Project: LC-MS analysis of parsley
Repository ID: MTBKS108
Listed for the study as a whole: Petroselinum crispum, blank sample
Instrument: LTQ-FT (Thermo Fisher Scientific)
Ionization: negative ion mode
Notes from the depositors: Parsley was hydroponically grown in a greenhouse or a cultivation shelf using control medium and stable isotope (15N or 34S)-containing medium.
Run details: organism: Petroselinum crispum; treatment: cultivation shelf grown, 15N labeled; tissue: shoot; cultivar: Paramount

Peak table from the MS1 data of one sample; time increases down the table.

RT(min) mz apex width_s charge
9.35 273.960 4.2e4 8 -
9.70 587.906 6.4e4 38 -
9.73 588.902 5.9e4 40 -
9.73 616.897 4.4e4 38 1
9.73 730.878 3.2e4 35 1
9.73 729.881 3.2e4 36 -
9.77 586.905 9.4e4 40 -
9.77 728.880 2.8e4 40 -
9.77 672.891 2.6e4 34 2
9.81 472.925 7.3e4 44 1
9.84 614.900 7.5e4 38 1
9.84 558.910 2.9e4 40 1
9.84 689.869 2.6e4 32 2
9.84 702.883 2.2e4 36 1
9.87 604.880 5.1e4 40 -
9.87 589.903 3.3e4 44 1
9.87 718.860 2.3e4 32 1
9.87 803.849 2.3e4 34 -
9.87 859.840 2.2e4 32 -
9.87 738.869 2.1e4 33 2
9.89 744.858 5.0e4 34 1
9.89 632.874 4.5e4 34 -
9.89 631.878 4.5e4 32 -
9.89 1124.128 2.8e4 40 -
9.89 519.214 2.4e4 40 2
9.92 562.954 3.7e4 42 -
9.92 748.651 2.6e4 38 -
9.92 612.652 2.5e4 42 -
9.92 560.328 2.5e4 44 -
9.95 760.836 4.3e4 17 1
9.95 474.922 3.7e4 44 -
9.95 716.863 3.7e4 34 -
9.95 389.938 3.3e4 48 -
9.95 750.210 3.1e4 38 -
9.95 717.864 3.1e4 32 -
9.95 747.099 2.6e4 36 -
9.95 860.838 2.6e4 30 1
9.95 488.902 2.3e4 40 1
9.95 574.888 2.1e4 30 -
9.97 602.883 1.0e5 38 1
9.97 630.878 7.8e4 34 -
9.97 403.917 5.3e4 45 1
9.97 746.856 5.1e4 25 1
9.97 418.894 5.0e4 21 1
9.97 646.855 4.2e4 18 1
9.97 517.722 3.7e4 42 -
9.97 843.105 3.7e4 40 -
9.97 962.258 3.7e4 40 -
9.97 964.835 3.5e4 42 -
9.97 614.742 2.9e4 42 -
9.97 1120.632 2.8e4 42 -
9.97 959.695 2.7e4 42 -
9.97 1127.646 2.4e4 42 -
9.97 967.425 2.4e4 42 -
9.97 680.878 2.4e4 6 -
9.97 804.847 2.1e4 25 1
9.97 875.818 2.1e4 21 2
10.00 288.936 1.0e5 45 1
10.00 618.860 7.5e4 23 1
10.00 561.201 2.9e4 42 -
10.00 563.835 2.4e4 40 -
10.00 673.228 2.3e4 42 -
10.00 548.853 2.3e4 16 -
10.00 605.881 2.2e4 44 -
10.03 688.868 3.3e4 36 -
10.68 448.831 4.9e4 16 -
10.71 786.674 5.2e4 11 -
10.71 364.870 3.3e4 16 -
10.71 770.700 3.3e4 11 -
10.71 298.880 2.9e4 16 -
10.71 534.790 2.7e4 14 -
10.71 432.857 2.6e4 16 -
10.71 1120.523 2.4e4 9 -
10.75 968.574 1.1e5 11 -
10.75 550.765 1.1e5 16 1
10.75 616.754 1.0e5 14 1
10.75 700.715 9.6e4 14 1
10.75 784.676 9.5e4 11 -
10.75 868.638 9.2e4 11 1
10.75 970.572 8.7e4 11 1
10.75 532.792 7.8e4 14 -
10.75 952.599 7.3e4 11 1
10.75 1052.536 6.6e4 11 -
10.75 1054.535 6.3e4 9 -
10.75 684.741 6.2e4 14 -
10.75 852.665 5.5e4 11 1
10.75 768.702 5.4e4 14 -
10.75 600.780 5.2e4 14 -
10.75 1036.561 4.3e4 11 1
10.75 936.626 4.2e4 11 1
10.75 516.818 4.1e4 14 -
10.75 1020.588 3.4e4 11 -
10.75 804.647 3.4e4 11 -
10.75 1136.498 3.3e4 11 -
10.75 686.738 2.9e4 11 -
10.75 675.707 2.9e4 9 -
10.75 843.631 2.9e4 9 -
10.75 1022.585 2.7e4 11 -
10.75 888.607 2.6e4 11 -
10.75 1122.521 2.5e4 11 -
